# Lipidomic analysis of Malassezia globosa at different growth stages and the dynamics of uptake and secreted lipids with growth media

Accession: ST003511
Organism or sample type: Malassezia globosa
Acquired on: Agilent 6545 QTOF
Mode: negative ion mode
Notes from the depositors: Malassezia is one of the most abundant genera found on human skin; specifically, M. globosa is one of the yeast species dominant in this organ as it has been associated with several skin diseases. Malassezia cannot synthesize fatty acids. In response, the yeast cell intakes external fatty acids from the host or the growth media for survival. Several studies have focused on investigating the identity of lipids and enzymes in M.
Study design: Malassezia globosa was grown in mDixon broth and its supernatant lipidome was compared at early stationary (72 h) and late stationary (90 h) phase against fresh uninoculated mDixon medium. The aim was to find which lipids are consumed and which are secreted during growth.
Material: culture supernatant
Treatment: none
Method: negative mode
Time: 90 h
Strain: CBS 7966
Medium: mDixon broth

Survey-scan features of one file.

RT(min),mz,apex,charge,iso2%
8.68,479.359,3.0e3,1,-
8.68,443.283,3.0e3,-,-
8.70,661.441,3.6e3,1,18
8.73,175.003,2.8e3,-,-
8.74,202.019,3.8e3,-,-
8.86,309.281,4.1e3,1,-
8.86,165.041,3.2e3,-,-
8.87,311.170,4.1e3,1,-
8.87,339.201,4.2e3,1,-
8.87,293.179,3.1e3,1,-
8.88,479.358,8.2e3,1,11
8.88,325.186,4.9e3,1,9
9.11,710.539,5.6e3,1,20
9.24,1033.988,8.2e4,-,-
9.38,203.016,5.5e3,-,-
9.47,730.565,5.6e3,1,19
9.59,686.538,4.3e3,1,17
9.93,686.539,1.6e4,1,15
9.95,157.015,3.4e3,-,-
10.08,712.554,1.1e4,1,13
10.14,645.512,1.1e4,1,13
10.34,671.528,4.6e3,1,20
11.03,1033.988,9.7e4,1,-
11.23,202.019,4.8e3,-,-
11.33,204.018,4.3e3,-,-
11.33,714.570,3.7e3,1,24
11.70,545.350,2.9e3,1,-
11.84,729.617,7.6e3,-,-
11.86,730.621,3.8e3,-,-
12.24,233.009,2.9e3,-,-
12.33,1033.988,7.6e4,-,-
12.34,579.502,3.1e3,1,-
12.59,675.523,3.1e3,1,-
12.75,629.518,2.8e4,1,12
12.91,655.533,1.1e4,1,14
13.06,1175.779,9.6e3,1,34
13.73,982.990,3.0e3,-,-
13.86,1027.869,6.6e3,-,-
13.88,1028.872,4.7e3,1,13
14.17,607.461,3.3e3,1,-
14.54,1033.988,7.7e4,-,-
15.03,174.007,3.4e3,-,-
15.13,158.012,1.1e4,-,-
15.14,130.000,6.3e3,-,-
15.14,204.995,4.4e3,-,-
15.14,202.998,3.6e3,-,-
15.14,202.001,3.4e3,-,-
15.17,159.009,1.5e4,1,-
15.17,130.017,6.9e3,-,-
15.18,133.009,3.2e3,-,-
15.20,157.015,3.4e3,-,-
15.22,131.014,8.9e3,-,-
15.24,205.014,6.0e3,-,-
15.44,175.003,4.2e3,-,-
16.14,1033.988,8.2e4,-,-
16.50,514.326,5.2e3,-,-
16.51,515.323,7.6e3,-,-
16.51,529.465,5.5e3,1,-
16.52,325.185,3.2e3,-,-
16.52,187.004,2.8e3,-,-
16.66,727.502,4.1e3,-,-
16.66,657.514,3.1e3,-,-
16.95,143.901,2.9e3,-,-
16.99,147.009,2.9e3,-,-
17.07,112.986,6.0e3,-,-
17.11,531.318,3.2e3,-,-
17.14,713.623,3.0e3,1,-
17.17,130.996,9.6e3,-,-
17.25,132.924,2.9e3,-,-
17.52,516.325,3.2e3,-,-
18.06,175.004,3.2e3,-,-
18.13,755.533,7.5e3,1,22
18.13,685.546,6.2e3,1,-
18.14,754.537,3.9e3,-,-
18.48,165.041,3.3e3,-,-
18.49,489.314,3.8e3,-,-
18.52,1033.988,8.6e4,-,-
18.65,461.311,3.7e3,-,-
18.86,103.002,3.0e3,-,-
18.93,1011.874,3.4e3,1,-
19.25,239.060,3.2e3,-,-
19.50,713.578,4.4e3,-,-
19.51,783.565,5.3e3,1,20
19.51,461.312,3.3e3,-,-
19.55,485.317,3.4e3,-,-
19.61,205.014,3.0e3,-,-
19.94,239.060,3.5e3,-,-
20.33,514.326,3.5e3,-,-
20.44,461.311,3.9e3,-,-
20.58,473.313,3.5e3,1,-
20.58,223.029,3.0e3,-,-
20.58,165.041,3.2e3,-,-
20.80,325.185,4.9e3,-,-
20.84,103.001,3.5e3,-,-
21.04,339.201,3.6e3,-,-
21.14,239.060,3.0e3,1,-
21.17,223.029,3.9e3,-,-
21.21,515.323,4.3e3,-,-
21.24,461.311,3.3e3,-,-
21.25,514.326,2.9e3,-,-
21.33,130.000,3.6e3,-,-
21.35,459.315,3.5e3,-,-
21.36,457.300,7.9e3,-,-
21.36,429.269,4.5e3,1,-
21.36,761.600,3.5e3,-,-
21.36,657.395,7.6e3,1,16
21.36,445.318,2.9e3,1,-
21.37,204.997,4.5e3,-,-
21.37,417.323,4.4e3,-,-
21.37,565.380,3.0e3,-,-
21.37,239.060,2.9e3,-,-
21.37,219.049,3.6e3,-,-
21.38,473.313,4.1e3,1,-
21.70,239.060,3.0e3,-,-
21.76,461.311,3.1e3,-,-
21.81,103.002,3.1e3,-,-
21.93,311.170,3.9e3,-,-
21.94,514.326,2.9e3,-,-
22.06,657.395,2.1e4,1,12
22.06,457.300,1.8e4,1,-
22.06,761.600,6.6e3,1,32
22.06,219.049,5.4e3,-,-
22.06,417.323,4.8e3,-,-
22.06,291.051,3.1e3,1,-
22.07,239.060,3.3e3,-,-
22.07,429.268,1.0e4,1,5
22.07,565.381,5.1e3,1,18
22.07,456.303,4.6e3,-,-
22.07,165.041,3.6e3,-,-
22.08,204.997,5.2e3,-,-
22.08,223.029,3.8e3,-,-
22.08,204.000,3.4e3,-,-
22.08,501.363,3.1e3,1,-
22.10,459.315,4.6e3,-,-
22.11,445.318,4.2e3,-,-
22.41,1604.373,3.0e3,1,52
22.56,515.323,3.6e3,-,-
22.58,486.313,2.0e4,-,-
22.60,487.310,4.3e4,-,-
22.60,485.316,3.3e3,-,-
22.68,239.060,5.8e3,1,13
22.68,165.041,4.9e3,-,-
22.68,658.398,1.0e4,1,-
22.69,291.051,5.2e3,-,-
22.69,313.079,3.9e3,1,19
22.69,204.000,3.6e3,-,-
22.70,204.997,7.2e3,-,-
22.70,428.272,2.9e3,-,-
22.70,657.395,2.0e4,-,-
22.70,457.300,1.8e4,1,-
22.70,219.049,6.7e3,-,-
22.70,456.303,5.6e3,-,-
22.70,565.381,4.8e3,-,-
22.70,290.055,3.6e3,-,-
22.71,429.269,1.1e4,1,9
22.71,761.600,7.6e3,1,-
22.71,223.029,5.0e3,1,-
22.71,501.362,3.6e3,-,-
22.71,218.053,3.5e3,-,-
22.72,458.318,3.5e3,-,-
22.73,459.315,6.1e3,-,-
22.73,445.318,3.9e3,-,-
22.75,417.323,5.6e3,-,-
23.18,488.313,1.4e4,-,-
23.20,489.314,3.9e3,-,-
23.24,459.315,6.5e3,-,-
23.25,417.323,5.6e3,-,-
23.26,204.997,6.6e3,-,-
23.26,501.362,3.7e3,-,-
23.26,165.041,3.4e3,-,-
23.26,297.048,2.8e3,-,-
23.26,204.001,5.0e3,-,-
23.26,223.029,4.4e3,-,-
23.26,218.053,4.4e3,-,-
23.26,445.318,4.3e3,-,-
23.28,429.269,1.0e4,-,-
23.28,145.048,3.2e3,-,-
23.28,105.017,3.1e3,-,-
23.28,233.009,3.0e3,-,-
23.28,457.300,1.7e4,1,-
23.28,290.055,5.5e3,-,-
23.29,761.600,9.9e3,1,-
23.29,657.395,1.8e4,1,-
23.29,219.049,8.7e3,1,-
23.29,291.051,6.5e3,1,-
23.29,456.303,4.6e3,-,-
23.29,239.060,4.5e3,1,-
23.30,565.380,5.2e3,-,-
23.31,460.316,2.9e3,-,-
23.44,1751.412,4.5e3,1,77
23.64,115.921,3.7e3,-,-
23.68,515.323,3.4e3,-,-
23.80,218.053,5.5e3,-,-
23.80,290.055,5.2e3,-,-
23.80,291.052,7.1e3,1,-
23.80,191.000,3.9e3,-,-
23.80,529.465,2.9e3,-,-
23.81,239.060,8.8e3,1,-
23.81,165.041,8.1e3,-,-
23.81,313.079,5.3e3,-,-
